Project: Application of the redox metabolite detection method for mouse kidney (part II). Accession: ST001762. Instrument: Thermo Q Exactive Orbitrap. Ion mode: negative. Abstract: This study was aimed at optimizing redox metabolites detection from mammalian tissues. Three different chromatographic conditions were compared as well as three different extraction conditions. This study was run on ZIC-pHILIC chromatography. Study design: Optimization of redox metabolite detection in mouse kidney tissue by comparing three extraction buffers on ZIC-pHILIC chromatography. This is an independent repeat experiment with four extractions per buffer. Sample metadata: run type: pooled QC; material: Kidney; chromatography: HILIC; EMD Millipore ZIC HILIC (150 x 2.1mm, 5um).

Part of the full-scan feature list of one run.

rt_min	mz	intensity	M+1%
8.86	366.040	1.0e5	-
8.86	394.063	1.0e5	-
8.86	350.062	1.0e5	-
8.86	468.089	8.8e4	-
8.86	358.128	8.2e4	-
8.86	73.793	8.1e4	-
8.86	585.181	8.0e4	-
8.88	130.051	8.9e5	-
8.88	369.057	5.2e5	-
8.88	278.999	3.9e5	-
8.88	227.993	3.3e5	-
8.88	437.163	3.3e5	-
8.88	448.123	2.3e5	32
8.88	382.063	2.3e5	-
8.88	256.236	2.2e5	-
8.88	311.062	2.1e5	-
8.88	258.100	1.4e5	14
8.88	376.138	1.2e5	-
8.88	329.120	1.2e5	-
8.88	318.053	1.1e5	-
8.88	454.110	1.0e5	-
8.88	273.092	9.8e4	-
8.88	693.266	9.7e4	-
8.88	304.140	8.5e4	-
8.91	470.061	8.5e5	-
8.91	365.037	6.6e5	-
8.91	292.072	2.3e5	-
8.91	264.161	2.0e5	-
8.91	318.121	1.9e5	-
8.91	317.120	1.8e5	-
8.91	265.020	1.7e5	-
8.91	227.052	1.5e5	-
8.91	257.114	1.4e5	-
8.93	192.988	7.1e5	-
8.93	112.988	6.2e5	-
8.93	318.077	4.7e5	-
8.93	388.169	4.5e5	-
8.93	429.113	4.3e5	-
8.93	253.002	3.1e5	-
8.93	411.166	2.0e5	-
8.93	366.068	1.8e5	-
8.93	231.098	1.8e5	-
8.93	405.115	1.6e5	-
8.93	376.043	1.5e5	-
8.93	340.060	1.5e5	-
8.95	228.081	9.2e5	17
8.95	125.001	8.4e5	-
8.95	198.026	6.6e5	-
8.95	386.123	2.6e5	-
8.97	318.071	8.1e4	-
8.98	85.030	8.5e5	-
8.98	430.113	7.4e5	46
8.98	318.116	5.7e5	-
8.98	442.125	5.4e5	37
8.98	346.128	4.0e5	-
8.98	302.101	2.7e5	-
8.98	447.139	2.5e5	-
8.98	644.270	2.3e5	-
8.98	321.104	2.3e5	-
8.98	318.112	2.2e5	-
8.98	362.078	2.1e5	-
8.98	538.083	2.0e5	-
8.98	311.169	1.9e5	-
9.00	575.200	3.3e5	-
9.00	432.159	8.1e4	-
9.00	241.072	9.1e5	-
9.00	316.117	7.7e5	-
9.00	181.027	6.6e5	-
9.00	316.035	4.0e5	-
9.00	352.083	2.9e5	-
9.00	300.085	2.5e5	-
9.00	630.144	2.4e5	-
9.02	346.039	1.6e5	-
9.03	689.234	9.5e5	41
9.03	865.269	8.9e5	-
9.03	91.022	6.8e5	-
9.03	513.199	6.3e5	-
9.03	152.996	4.9e5	-
9.03	167.012	3.8e5	-
9.03	264.160	3.5e5	-
9.03	526.119	3.2e5	-
9.03	227.202	3.2e5	-
9.03	485.184	2.7e5	-
9.03	588.176	2.5e5	-
9.03	233.155	2.2e5	-
9.05	230.020	9.1e5	-
9.05	211.001	7.8e5	-
9.05	131.035	6.5e5	-
9.07	432.097	9.5e4	-
9.07	507.128	8.3e4	-
9.07	728.177	9.8e5	-
9.07	363.040	9.5e5	-
9.07	638.216	5.1e5	-
9.07	96.970	5.1e5	-
9.07	404.114	4.7e5	-
9.07	368.038	4.4e5	-
9.07	353.096	4.2e5	-
9.07	303.039	3.2e5	-
9.07	544.069	3.1e5	-
9.07	354.064	3.0e5	-
